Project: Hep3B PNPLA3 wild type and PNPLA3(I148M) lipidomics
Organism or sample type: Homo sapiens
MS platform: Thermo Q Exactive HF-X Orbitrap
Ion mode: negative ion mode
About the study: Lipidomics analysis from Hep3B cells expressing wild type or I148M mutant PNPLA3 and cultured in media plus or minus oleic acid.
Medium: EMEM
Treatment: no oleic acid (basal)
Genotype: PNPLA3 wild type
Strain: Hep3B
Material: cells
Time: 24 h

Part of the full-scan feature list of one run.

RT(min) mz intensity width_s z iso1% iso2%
9.10 745.5033 2.0e6 14 1 53 16
9.13 822.5294 3.6e6 13 1 50 -
9.14 869.5187 7.7e5 6 1 51 16
9.14 790.4855 5.3e5 13 1 45 13
9.16 769.5714 6.6e5 40 1 49 -
9.16 662.4764 6.3e5 12 1 35 9
9.17 722.4981 1.6e7 13 1 42 11
9.17 704.4666 4.4e5 7 1 52 14
9.17 795.5191 3.7e5 13 - - -
9.22 745.5504 1.3e7 11 1 45 11
9.22 813.5380 4.9e5 10 1 44 13
9.22 845.5342 4.0e5 11 1 59 18
9.23 685.5277 8.7e5 10 1 38 10
9.26 734.4767 5.4e6 7 1 47 12
9.31 848.5448 3.1e6 16 1 55 18
9.31 778.5146 1.4e6 7 1 46 19
9.31 898.5606 5.2e5 9 1 56 26
9.32 810.5302 5.7e5 11 1 52 18
9.34 688.4905 4.8e5 26 1 42 15
9.35 748.5138 1.7e7 20 1 45 11
9.35 816.5010 5.3e5 21 1 53 16
9.41 940.5667 4.0e5 6 1 51 17
9.43 881.5185 1.2e7 5 1 48 16
9.43 949.5060 3.8e5 5 1 50 -
9.44 760.4921 1.1e7 8 1 50 14
9.47 836.5453 5.0e5 12 1 52 15
9.49 798.5293 6.9e6 11 1 47 14
9.50 907.5341 4.7e6 9 1 55 17
9.50 660.4610 1.3e6 7 1 36 -
9.55 842.5164 3.8e5 18 1 50 13
9.59 776.5356 1.4e6 25 1 21 -
9.61 806.4980 8.1e6 8 1 67 23
9.61 564.4031 9.5e5 7 1 38 7
9.62 710.4769 3.3e6 7 1 46 11
9.64 771.5183 8.8e5 30 - - -
9.67 774.5292 1.1e7 25 1 47 -
9.67 824.5450 6.7e6 15 1 51 15
9.67 686.4767 2.9e6 8 1 44 -
9.67 834.5216 1.8e6 10 - - -
9.67 874.5607 5.5e5 14 1 59 23
9.68 772.5181 6.6e5 37 1 41 -
9.71 833.5181 4.2e6 11 - - -
9.71 832.5138 3.5e6 11 - - -
9.73 835.5242 5.2e5 11 - - -
9.77 857.5187 4.8e7 5 1 50 15
9.77 1271.7471 1.9e6 8 1 68 28
9.77 925.5063 1.4e6 5 1 38 12
9.77 1084.6635 7.9e5 7 1 65 18
9.79 786.5067 1.1e6 9 1 48 16
9.79 693.4715 5.1e5 7 1 35 -
9.80 736.4923 1.4e7 8 1 48 13
9.80 733.5504 6.1e6 12 1 48 10
9.80 759.5188 6.5e5 13 1 43 19
9.80 231.9313 4.3e5 22 - - -
9.82 725.6417 1.0e6 15 - - -
9.82 762.5998 4.3e5 15 - - -
9.84 883.5344 4.7e7 9 1 53 16
9.84 821.5348 1.2e6 11 1 48 -
9.88 951.5215 1.4e6 8 1 56 15
9.92 762.5052 8.8e5 7 1 45 -
9.95 800.5452 4.9e6 54 1 48 15
9.95 909.5501 1.4e6 9 1 48 16
9.95 836.5451 8.0e5 12 1 47 16
9.97 782.4981 6.1e6 7 1 45 14
9.97 732.4826 3.2e6 20 1 41 11
9.98 248.9602 3.1e6 13 1 5 -
9.98 719.4874 2.0e6 12 1 39 -
10.02 736.5175 3.8e6 11 1 41 10
10.02 712.4926 3.4e6 8 1 45 13
10.04 745.5034 1.1e6 12 1 44 -
10.06 859.5345 1.4e6 11 1 50 18
10.07 808.5138 3.5e6 10 1 52 14
10.07 862.5610 6.1e5 11 1 50 18
10.08 748.4890 1.0e6 4 1 34 -
10.12 769.5030 5.3e5 7 1 51 -
10.13 824.5453 4.0e7 12 1 50 15
10.13 892.5324 1.3e6 12 1 49 19
10.14 758.4982 1.7e6 12 1 45 11
10.14 764.5271 9.0e5 12 1 47 12
10.17 1068.6686 5.0e6 8 1 58 23
10.19 762.5329 4.5e6 10 1 42 -
10.20 851.5639 5.4e6 14 1 31 -
10.22 774.5053 1.2e6 5 1 53 15
10.22 721.5032 8.7e5 7 - - -
10.23 895.5341 5.4e5 6 1 54 -
10.25 850.5607 1.0e7 14 - - -
10.25 853.5691 4.2e5 15 - - -
10.26 871.5345 4.8e5 11 1 46 19
10.28 736.4927 2.9e7 7 1 45 12
10.28 828.5634 2.1e6 6 1 41 14
10.28 784.5139 4.5e5 13 - - -
10.29 821.5343 8.7e5 7 1 59 -
10.29 804.4797 7.5e5 7 1 46 -
10.31 847.5490 4.0e5 7 - - -
10.32 674.4770 4.0e5 9 1 40 -
10.34 812.5458 1.6e6 12 1 56 -
10.37 747.5184 5.3e6 12 - - -
10.37 859.5346 4.9e6 6 1 51 15
10.38 762.5068 2.9e7 10 1 49 13
10.38 729.6157 7.1e6 15 1 51 14
